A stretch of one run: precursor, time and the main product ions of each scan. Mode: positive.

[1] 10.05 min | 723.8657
158.9602:59
226.9505:100
336.9245:19
362.9235:39
363.9172:18
404.9184:19
430.9185:26
519.2690:24
532.8806:19
721.4782:21

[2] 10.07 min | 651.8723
108.9466:19
158.9652:35
226.9505:100
243.9364:28
261.1144:21
265.9622:27
310.9335:34
336.9234:19
354.2803:18
537.0466:20

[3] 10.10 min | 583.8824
129.9868:15
158.9655:49
174.9398:19
184.8894:18
200.9453:18
226.9488:100
243.9436:44
353.9088:15
540.4036:17
567.2994:19

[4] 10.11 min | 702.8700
158.9635:9
226.9510:100
228.9527:5
294.9374:8
362.9256:24
430.9142:11
435.2160:4

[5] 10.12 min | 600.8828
158.9611:22
226.9510:100
337.4124:13
351.1185:13
362.8347:15
362.9180:19
363.9333:13
397.2267:12
430.9161:35
566.8897:14

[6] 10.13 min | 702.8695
158.9689:9
226.9519:100
227.9601:7
294.9418:13
362.9250:20
430.9153:4
431.9240:4
498.8973:5
634.8701:3
699.4108:3

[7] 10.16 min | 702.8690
158.9641:11
226.9516:100
227.9563:8
294.9377:13
295.1006:5
295.9431:4
362.9258:29
363.9261:8
364.9375:7
430.9093:15

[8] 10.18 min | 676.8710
200.9531:23
216.9353:25
226.9501:51
265.9693:37
270.9783:19
336.9282:100
337.9370:19
362.9310:18
404.9198:82
472.9005:67

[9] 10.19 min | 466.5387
129.9909:18
158.9638:33
226.9499:9
229.1831:8
242.2812:11
257.1932:10
309.1369:8
363.2254:11
401.3109:9
466.5339:100

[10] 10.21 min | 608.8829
158.9697:19
200.9534:87
202.9636:12
226.9509:39
336.9292:100
337.9274:16
404.9154:51
430.9039:13
472.9078:13
577.3387:14

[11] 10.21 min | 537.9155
107.9666:15
125.9353:20
129.9870:48
159.9679:15
197.9733:14
200.9519:100
255.1265:15
332.2639:16
343.1881:16
366.1945:15

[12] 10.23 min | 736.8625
158.9640:27
226.9538:100
362.9286:34
396.9309:21
430.9162:62
464.8987:17
566.9008:35
627.0254:17
666.8325:19
702.8712:29

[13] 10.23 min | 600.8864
158.9660:18
226.9505:100
226.9899:12
228.9490:15
362.9250:15
398.9835:13
430.9159:32
464.9073:13
498.9145:17
598.3817:12

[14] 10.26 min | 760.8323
158.9605:21
161.0167:17
200.9494:21
216.9271:33
226.9493:100
352.8965:25
362.9274:31
420.8904:23
494.5554:18
566.8713:17

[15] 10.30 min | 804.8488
158.9643:15
226.9531:100
362.9278:28
430.9137:21
498.8889:18
531.8568:12
563.1794:13
599.8554:13
634.8923:15
770.8959:12

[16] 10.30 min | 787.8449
200.9568:33
226.9514:100
311.9270:29
362.9239:34
380.9789:21
404.9091:31
430.9081:23
431.9296:21
498.9115:20
540.9090:23

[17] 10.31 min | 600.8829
158.9653:24
226.9504:100
228.9526:19
294.9435:11
298.9175:10
329.2443:15
362.9169:13
430.9160:10
502.9063:12
598.0186:11

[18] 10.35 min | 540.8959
129.9883:27
135.0029:14
158.9650:17
200.8628:14
200.9521:100
226.9520:22
227.9504:16
243.9421:28
336.9188:14
507.2831:17

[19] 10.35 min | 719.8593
158.9631:34
200.9465:28
226.9517:100
242.9268:47
243.9442:28
336.9239:22
362.9272:25
447.9041:22
472.8945:24
494.5622:31

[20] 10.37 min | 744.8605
200.9536:55
226.9548:71
265.9668:31
266.9858:17
268.9368:18
294.9384:23
336.9293:100
362.9472:20
378.9259:20
404.9212:31

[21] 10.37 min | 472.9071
129.9866:73
130.9929:26
135.0036:22
158.9631:49
174.9352:22
200.9532:100
226.9501:22
243.9304:23
339.1754:22
432.2184:29

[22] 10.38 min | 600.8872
150.1317:16
158.9675:23
226.9513:100
258.9021:16
336.9279:12
362.9264:42
393.3006:18
430.9112:42
437.1727:12
553.2111:12

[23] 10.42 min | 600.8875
158.9696:42
226.9527:100
229.0950:15
259.1240:13
262.1119:13
267.9631:13
362.9293:40
404.9111:13
430.9160:22
434.9051:14

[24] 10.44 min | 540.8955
129.9877:17
135.0100:9
200.9552:100
201.9625:11
226.8741:9
226.9530:12
227.9635:8
243.9340:9
320.1320:9
539.3649:10

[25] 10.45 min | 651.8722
129.9883:31
158.9621:29
174.9547:21
226.9541:100
227.9545:16
228.9602:16
243.9455:43
366.9552:18
430.9262:19
491.3170:18

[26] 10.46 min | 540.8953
123.0425:11
130.9951:14
135.0054:13
158.9625:15
174.9535:12
200.9530:100
226.9518:18
244.9228:12
266.9628:13
336.9211:19

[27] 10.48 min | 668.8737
134.9974:10
158.9638:25
226.9507:100
264.9209:11
294.9391:18
362.9288:32
430.9145:34
432.9167:11
498.8938:15
567.8961:12

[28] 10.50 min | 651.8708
200.9497:29
226.9533:100
227.9552:14
242.9229:16
243.9403:28
270.9801:12
294.9410:12
310.9337:13
336.9278:12
362.9218:14

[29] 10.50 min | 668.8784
129.9895:14
226.9514:100
228.9603:17
294.9339:24
362.9251:40
430.9165:17
463.9108:15
498.9022:33
566.8907:23
566.9345:16

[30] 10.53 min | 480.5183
158.9617:53
172.1674:57
226.9536:58
228.2310:67
256.2623:100
284.2910:66
284.9961:59
309.1252:57
343.1344:46
449.2679:49

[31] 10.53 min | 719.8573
197.9806:13
226.9509:100
242.9261:20
265.9671:19
294.9407:20
343.1455:16
378.9258:18
379.9145:35
430.9135:13
677.3162:14

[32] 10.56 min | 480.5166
178.0964:6
216.9266:6
226.9546:11
228.2337:7
242.0427:8
257.2696:5
270.3178:6
478.2465:5
478.5556:7
480.5141:100

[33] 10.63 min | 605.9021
129.9889:17
158.9639:17
200.9525:100
207.0569:17
226.9522:92
265.9596:58
266.9600:23
529.7641:18
544.4537:18
603.6117:17

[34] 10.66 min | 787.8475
158.9616:18
200.9487:18
226.9515:100
227.9516:22
242.9264:26
362.9257:40
378.9171:21
379.9135:21
430.9142:37
447.9120:45

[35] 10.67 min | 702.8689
158.9632:14
226.9515:100
227.9535:9
227.9827:5
228.9519:4
294.9382:23
362.9268:26
363.9296:5
394.8271:4
430.9145:10

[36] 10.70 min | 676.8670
200.9537:49
226.9526:66
267.9736:20
336.9268:100
362.9243:25
401.9337:30
404.9222:36
430.9052:35
472.9032:45
540.8752:22

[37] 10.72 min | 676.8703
227.9555:22
265.9638:22
333.9521:30
336.9279:100
337.9427:27
362.9230:32
404.9113:30
472.9030:47
537.9108:21
582.8752:21

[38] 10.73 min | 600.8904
158.9652:47
226.9534:100
243.9474:19
259.9164:21
294.9398:28
362.9287:40
394.8999:21
430.9103:46
431.9136:23
498.9027:21

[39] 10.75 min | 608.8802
200.9521:56
226.9499:68
255.1696:19
265.9567:61
294.9355:27
336.9245:100
337.9271:17
404.9066:34
430.9112:56
446.8764:19

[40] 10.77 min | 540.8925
129.9893:22
158.9641:10
200.9515:100
226.9517:21
265.9518:8
270.9775:8
310.9337:18
336.9340:11
402.2472:11
416.3223:8

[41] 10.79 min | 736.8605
226.9512:100
265.9687:22
362.9263:49
363.9370:24
430.9189:70
494.5790:21
498.8966:21
566.8976:40
566.9680:21
634.8802:18

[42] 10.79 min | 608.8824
158.9668:15
200.9544:100
226.9481:24
243.9457:9
265.9703:16
270.9815:9
298.9161:9
336.9288:12
362.9245:17
606.5160:9

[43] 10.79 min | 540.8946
135.0000:21
158.9646:33
175.9658:19
197.0902:17
200.9530:100
208.9362:17
226.9542:40
282.2973:21
293.1227:18
310.9258:19

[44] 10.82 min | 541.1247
132.9843:12
158.9652:12
175.0325:12
187.0052:15
200.9531:100
226.9543:39
263.1507:17
511.8170:13
539.0953:13
541.1201:85

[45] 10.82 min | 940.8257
158.9668:30
226.9532:100
227.9556:18
362.9311:63
430.9185:54
446.9131:16
566.8882:22
634.8787:39
780.4404:19
868.7548:16

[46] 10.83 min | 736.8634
158.9645:53
226.9496:100
294.9361:32
336.9223:18
362.9265:71
430.9102:43
498.8982:31
566.8919:30
600.8932:18
634.8798:30

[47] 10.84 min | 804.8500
158.9629:50
226.9508:100
270.9689:18
291.1918:17
294.9420:30
362.9210:61
430.9119:66
498.8952:31
530.8632:19
566.8923:22

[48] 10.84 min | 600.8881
158.9630:26
200.9543:14
226.9503:100
362.9279:49
364.9261:17
430.9188:49
498.9041:15
499.8997:14
533.3309:16
566.8965:17

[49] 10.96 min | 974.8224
226.9529:100
227.9684:16
362.9272:61
430.9149:97
431.9152:19
498.9014:45
566.8934:55
634.8809:46
702.8627:21
770.8691:16

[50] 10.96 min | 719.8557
158.9628:33
175.1507:20
226.9508:100
243.9455:43
265.9572:20
294.9457:20
352.9535:19
362.9274:49
430.9138:51
472.9169:21

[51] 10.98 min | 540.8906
135.0044:12
158.9637:20
197.9794:14
200.9527:100
226.9520:40
265.9665:27
268.9590:12
270.9789:12
336.9334:16
447.9016:13

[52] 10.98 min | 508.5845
129.9890:10
158.9692:12
226.9575:11
239.9651:10
242.9331:10
261.1093:10
505.3265:11
506.3291:16
506.5695:13
508.5802:100

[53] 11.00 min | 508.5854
158.9682:15
195.9933:8
226.9504:9
240.0537:9
268.2678:10
281.2078:8
308.0334:9
319.1377:8
359.1685:11
508.5822:100

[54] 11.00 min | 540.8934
129.9875:30
173.0866:15
176.1582:18
197.9737:27
198.9578:15
200.9544:100
201.9568:15
226.9525:44
243.9484:19
522.2056:14

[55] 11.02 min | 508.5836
201.9562:7
226.9621:14
242.2896:9
270.3115:8
310.9363:7
342.6659:7
346.9713:7
393.2213:8
506.5896:7
508.5819:100

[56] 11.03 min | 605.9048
129.9858:24
194.1231:19
197.9784:38
200.9556:100
226.9526:49
265.9628:36
268.9435:20
375.1154:19
494.5676:19
603.4419:27

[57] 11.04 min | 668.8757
226.9525:100
294.9394:20
362.9336:13
363.9474:10
430.9128:56
431.9066:11
432.9203:12
498.8970:27
566.8867:27
603.5084:10

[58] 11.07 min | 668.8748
158.9622:54
226.9523:100
237.0746:14
294.9401:28
295.9358:20
362.9286:30
404.9037:15
430.9116:26
498.8983:24
566.8825:18

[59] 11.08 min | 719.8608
158.9641:22
226.9509:100
242.9214:53
247.9929:21
362.9312:21
378.9152:26
379.9172:28
401.9390:21
430.9049:32
430.9327:33

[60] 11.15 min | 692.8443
158.9807:18
175.0429:19
200.9527:50
226.9554:100
242.9303:23
352.9064:19
362.9291:25
368.8511:20
404.9011:19
558.0704:22

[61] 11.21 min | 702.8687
158.9632:12
226.9520:100
227.9587:9
228.9570:5
294.9396:25
362.9270:34
430.9094:16
498.8956:4
566.8828:4

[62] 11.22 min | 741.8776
158.9619:25
200.9564:26
226.9511:100
265.9624:47
336.9272:56
381.2925:25
430.9091:25
469.9622:18
472.9265:22
566.8865:19

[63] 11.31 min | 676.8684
158.9618:37
226.9521:100
242.9266:27
265.9637:37
336.9261:40
362.9241:28
401.9288:38
430.9214:36
447.9146:20
472.9007:28

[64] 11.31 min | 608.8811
135.0072:11
158.9637:18
170.9670:12
174.9452:16
200.9516:100
202.9646:11
226.9059:14
226.9500:42
265.9647:22
336.9254:26

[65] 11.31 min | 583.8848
129.9857:20
158.9635:75
200.9484:17
226.9531:100
242.9301:28
243.9435:21
271.9966:17
281.9524:17
294.9307:17
336.9253:27

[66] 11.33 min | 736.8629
158.9653:20
226.9519:100
362.9265:27
404.9107:13
430.9122:38
498.8987:12
566.8959:15
634.8845:21
702.8475:20
702.8607:14

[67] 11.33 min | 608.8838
129.9854:17
135.0066:10
200.9521:100
226.9532:39
265.9619:18
276.9256:9
312.9321:10
336.9317:11
379.9210:14
404.9154:11

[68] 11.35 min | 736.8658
158.9630:20
222.1459:13
226.9512:100
227.9556:13
294.9423:19
362.9220:53
430.9106:19
498.9041:23
566.8951:19
702.8548:15

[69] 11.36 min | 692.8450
158.9636:23
200.9510:30
226.9517:100
268.9617:15
336.9185:21
352.8027:13
367.9059:13
404.9137:20
662.8329:14
691.1507:16

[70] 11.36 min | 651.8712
129.9873:20
135.0039:19
158.9669:28
226.9482:100
243.9427:38
265.9635:34
362.9311:24
363.2218:19
402.2645:18
540.8868:21

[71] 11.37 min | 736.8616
226.9531:100
294.9393:26
362.9235:23
378.9633:12
430.9129:35
498.9069:11
566.8853:22
634.8896:12
635.8789:18
702.8607:13

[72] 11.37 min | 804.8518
158.9621:18
226.9526:100
227.9518:42
362.9224:57
430.9240:67
498.8890:18
566.8912:38
702.8548:25
709.3826:18
770.8832:22

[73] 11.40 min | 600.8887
150.1533:11
158.9772:24
226.9749:100
258.9301:10
271.0068:14
294.9709:39
362.9625:50
430.9605:35
498.9506:14
566.9402:12

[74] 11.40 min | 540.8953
122.1068:11
130.0003:12
135.0184:15
158.9817:25
198.0052:12
200.9733:100
202.9791:13
226.9767:22
265.9899:19
329.2133:14

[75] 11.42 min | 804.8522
226.9754:100
294.9646:32
362.9588:30
430.9523:50
431.9615:19
498.9379:32
566.9446:32
634.9429:23
702.9421:38
770.9235:23

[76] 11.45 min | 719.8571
226.9521:100
243.9387:31
294.9357:35
313.9358:20
336.9403:21
362.9220:41
379.9378:21
430.9142:24
431.9200:20
634.8627:20

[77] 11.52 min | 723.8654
129.9893:16
158.9643:27
226.9496:100
333.1740:18
336.9187:19
362.9221:34
447.9022:21
538.9205:18
566.9030:22
676.8612:24

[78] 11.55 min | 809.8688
158.9628:26
200.9549:18
203.0602:16
226.9543:100
228.9519:18
265.9628:21
303.1487:16
336.9300:41
362.9272:27
401.9358:24

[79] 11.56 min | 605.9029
129.9860:30
158.9660:42
174.9506:18
200.9512:100
226.9540:79
265.9610:49
265.9975:23
267.9714:36
366.9116:23
403.1726:19

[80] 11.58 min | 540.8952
109.1009:18
132.9910:21
158.9626:18
197.9741:43
200.9520:100
227.9565:22
230.9803:19
327.1694:19
336.9288:34
350.8070:18

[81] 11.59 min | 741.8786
158.9642:45
200.9539:58
226.9522:100
265.9665:24
336.9251:52
362.9265:45
401.9341:31
430.9179:33
447.9062:18
505.8591:18

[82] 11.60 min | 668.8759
158.9679:36
226.9543:100
294.9435:21
362.9276:70
430.9173:70
431.9209:24
465.2097:22
498.9061:53
499.9127:15
566.8890:30

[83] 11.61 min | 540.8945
129.9877:17
135.0049:16
200.9533:100
226.9534:74
229.0464:14
242.9353:13
339.1392:14
366.8977:16
382.9116:12
404.9142:12

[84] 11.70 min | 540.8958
130.0091:28
135.0180:14
158.9857:20
198.0036:20
199.1567:15
200.9826:100
226.9873:31
243.9818:17
282.3365:15
473.2766:18

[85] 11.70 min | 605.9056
130.0076:36
158.9899:21
160.9986:22
198.0040:24
200.9838:100
226.9894:73
260.9882:26
266.0038:71
277.2165:18
471.3950:19

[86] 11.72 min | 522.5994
122.0172:44
135.0382:55
162.1376:44
164.9579:60
227.0120:100
228.0289:45
231.0033:59
317.0713:49
368.1537:49
503.5558:48

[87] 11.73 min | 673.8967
130.0196:29
198.0262:15
201.0038:39
227.0139:100
266.0359:55
309.2026:15
334.0458:16
337.0163:39
363.0263:20
369.2811:16

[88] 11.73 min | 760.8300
159.0068:28
215.0454:19
227.0138:100
266.0316:21
271.0520:21
352.9866:34
405.0291:26
420.9936:24
448.0161:20
541.0154:20

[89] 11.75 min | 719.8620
158.9980:26
226.9943:100
242.9720:19
294.9997:18
362.9979:44
378.9742:19
379.9883:16
381.9908:24
499.0100:17
665.5475:17

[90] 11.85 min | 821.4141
106.9691:8
129.9843:8
226.9541:41
362.9216:17
430.9201:11
472.9011:9
634.8849:12
685.4435:100
686.4434:55
687.4458:11

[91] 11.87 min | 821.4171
158.9674:14
226.9552:12
265.9620:19
362.9276:18
413.8676:13
430.9167:15
685.4442:100
685.5296:11
686.4558:42
687.4481:30

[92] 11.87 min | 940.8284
158.9654:14
226.9548:100
278.1085:14
278.1417:15
362.9288:42
381.2990:13
430.9191:36
498.9067:15
567.9012:21
584.9058:15

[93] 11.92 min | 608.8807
158.9636:17
200.9518:100
226.9510:33
265.9644:26
336.9291:42
401.9361:30
401.9703:20
404.9236:23
430.9121:28
472.9074:29

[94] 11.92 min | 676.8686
158.9722:34
200.9553:29
226.9526:100
242.9270:24
265.9617:32
270.9770:23
336.9293:50
401.9414:36
404.9129:29
472.9061:46

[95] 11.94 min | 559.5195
158.9652:12
159.9628:5
173.9802:5
200.9583:5
216.9260:9
226.9508:20
277.0312:6
352.9715:6
391.3082:8
559.5151:100

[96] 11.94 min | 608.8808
158.9658:37
200.9509:94
226.9497:100
265.9642:37
266.9618:28
270.9773:36
336.9284:96
401.9482:26
404.9169:26
430.9184:46

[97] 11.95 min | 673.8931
129.9920:19
197.9741:25
200.9512:31
226.9506:100
265.9632:46
268.9621:18
336.9236:23
362.9318:20
437.1831:17
446.9017:16

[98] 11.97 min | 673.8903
200.9513:100
226.9497:69
242.9278:23
265.9590:64
266.9730:22
294.9341:21
336.9218:70
430.9092:19
446.8873:16
556.8806:19

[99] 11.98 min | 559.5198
158.9626:41
216.9217:55
226.9501:100
227.9537:44
270.9671:38
339.1448:38
352.9642:38
354.9074:47
359.2207:40
512.1611:38

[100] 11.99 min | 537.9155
129.9874:25
132.9641:18
195.0977:17
197.9821:26
200.9526:51
226.9504:25
263.1295:18
282.2743:100
299.2963:17
302.9893:17

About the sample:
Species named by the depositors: Scleractinia
MS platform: maXis
Preparation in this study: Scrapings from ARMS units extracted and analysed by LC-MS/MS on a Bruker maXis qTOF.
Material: ARMS unit scrapings
Setting: coral reef with pH gradient, Papua New Guinea
Method: maXis qTOF LC-MS
Title: Papua New Guinea pH gradient ARMS
MassIVE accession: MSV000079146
